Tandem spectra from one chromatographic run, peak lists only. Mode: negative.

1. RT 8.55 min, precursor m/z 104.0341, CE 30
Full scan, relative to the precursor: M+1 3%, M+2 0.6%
72.0078|52.73,74.0235|100.00,104.0341|34.28

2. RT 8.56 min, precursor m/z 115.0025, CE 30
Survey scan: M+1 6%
71.0126|100.00,72.0078|27.64,115.0023|8.95

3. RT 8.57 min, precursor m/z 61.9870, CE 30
61.9870|100.00

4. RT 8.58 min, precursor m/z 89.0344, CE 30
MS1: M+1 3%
72.0078|100.00,89.0344|20.42

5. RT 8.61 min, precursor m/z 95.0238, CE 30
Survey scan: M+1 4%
52.0182|36.99,62.1992|23.00,95.0238|100.00

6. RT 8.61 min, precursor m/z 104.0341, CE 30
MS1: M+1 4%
72.0078|51.22,74.0235|100.00,104.0342|33.69

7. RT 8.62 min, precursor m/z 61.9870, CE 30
61.9870|100.00

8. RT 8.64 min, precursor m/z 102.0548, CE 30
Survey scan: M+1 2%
84.0438|0.52,102.0549|100.00

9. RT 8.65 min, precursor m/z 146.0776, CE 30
102.0549|100.00,128.0342|47.22

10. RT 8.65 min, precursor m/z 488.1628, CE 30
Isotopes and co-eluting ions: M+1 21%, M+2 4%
102.0549|17.69,128.0342|21.23,146.0449|100.00

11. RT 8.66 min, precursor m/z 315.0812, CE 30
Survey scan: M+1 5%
102.0549|8.58,128.0342|12.73,146.0448|100.00,168.0270|28.81,315.0811|8.67

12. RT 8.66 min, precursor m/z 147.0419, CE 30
102.0549|25.54,103.0583|100.00,129.0379|61.08

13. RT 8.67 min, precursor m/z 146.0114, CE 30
102.0549|100.00,128.0342|45.85

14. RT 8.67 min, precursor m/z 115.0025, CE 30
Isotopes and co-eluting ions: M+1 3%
71.0126|100.00,115.0028|10.41

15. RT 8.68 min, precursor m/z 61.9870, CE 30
61.9870|100.00

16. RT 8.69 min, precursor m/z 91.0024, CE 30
51.7033|100.00,52.9031|81.94,66.7669|93.56

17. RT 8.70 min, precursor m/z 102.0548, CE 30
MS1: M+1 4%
58.0918|1.93,71.4362|2.40,77.0455|2.05,102.0549|100.00

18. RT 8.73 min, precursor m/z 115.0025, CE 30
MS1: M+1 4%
71.0126|100.00,115.0025|11.85

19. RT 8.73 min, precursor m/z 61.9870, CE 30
61.9870|100.00

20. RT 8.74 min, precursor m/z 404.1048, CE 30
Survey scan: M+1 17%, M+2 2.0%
61.9870|100.00

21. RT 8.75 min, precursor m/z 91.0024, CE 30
59.2570|100.00,85.8283|89.08

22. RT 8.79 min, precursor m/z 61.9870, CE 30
61.9870|100.00

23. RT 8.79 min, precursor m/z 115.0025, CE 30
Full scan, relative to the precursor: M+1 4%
62.0217|4.71,70.5713|4.04,71.0126|100.00,76.5084|3.90,91.7056|4.38,103.4984|4.94,115.0026|9.12

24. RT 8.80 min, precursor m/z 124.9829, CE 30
61.9870|100.00

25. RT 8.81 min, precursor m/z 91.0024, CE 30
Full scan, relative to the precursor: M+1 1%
70.0471|100.00,78.6341|92.72,79.6083|97.67

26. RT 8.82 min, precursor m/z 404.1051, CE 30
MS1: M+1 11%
61.9870|100.00

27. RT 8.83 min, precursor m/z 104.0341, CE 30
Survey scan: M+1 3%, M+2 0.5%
72.0078|56.74,74.0235|100.00,104.0341|39.18

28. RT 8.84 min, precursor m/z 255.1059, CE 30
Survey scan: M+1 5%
58.9949|3.35,61.9870|100.00

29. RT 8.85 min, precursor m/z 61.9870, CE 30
61.9870|100.00

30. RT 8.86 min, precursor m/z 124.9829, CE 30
61.9870|100.00

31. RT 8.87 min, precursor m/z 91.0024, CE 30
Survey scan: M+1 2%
56.3968|79.89,69.0186|79.23,71.1416|100.00,72.6785|85.43,82.7467|94.00

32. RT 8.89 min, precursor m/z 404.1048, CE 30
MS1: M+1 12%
61.9870|100.00

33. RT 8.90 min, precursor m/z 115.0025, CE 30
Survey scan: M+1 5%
55.7230|6.96,57.2695|6.42,71.0126|100.00,80.3391|6.35,90.2903|6.62,115.0028|11.82

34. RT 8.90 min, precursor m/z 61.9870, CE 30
61.9870|100.00

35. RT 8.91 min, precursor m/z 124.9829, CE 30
51.1020|6.24,55.9484|7.09,61.9871|100.00,77.1782|6.48,79.3141|7.18,79.7381|7.70,118.3012|6.59,122.3378|7.93

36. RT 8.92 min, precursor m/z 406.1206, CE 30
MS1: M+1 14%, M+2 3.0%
61.9870|100.00

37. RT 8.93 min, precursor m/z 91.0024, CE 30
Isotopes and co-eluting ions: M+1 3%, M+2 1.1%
55.2451|98.25,60.0345|96.06,83.8605|100.00

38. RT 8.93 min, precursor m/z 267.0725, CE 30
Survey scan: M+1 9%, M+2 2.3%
57.0333|1.35,59.0125|13.72,71.0125|18.49,72.9917|1.30,75.0075|9.80,85.0282|17.92,87.0075|7.77,89.0232|6.21,95.0126|4.35,99.0076|6.13,103.0025|2.19,113.0233|41.09,117.0181|2.25,129.0184|2.67,175.0238|1.94,207.0506|2.85,249.0616|5.66,267.0724|100.00

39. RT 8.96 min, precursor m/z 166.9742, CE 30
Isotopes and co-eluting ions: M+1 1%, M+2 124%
78.9578|100.00

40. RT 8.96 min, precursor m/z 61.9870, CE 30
61.9870|100.00

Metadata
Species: Arabidopsis thaliana
Instrument: Thermo Q Exactive HF hybrid Orbitrap
Method: HILIC amide, negative mode
Material: plant tissue
Project: Arabidopsis Nit1 knockout metabolomics
Accession: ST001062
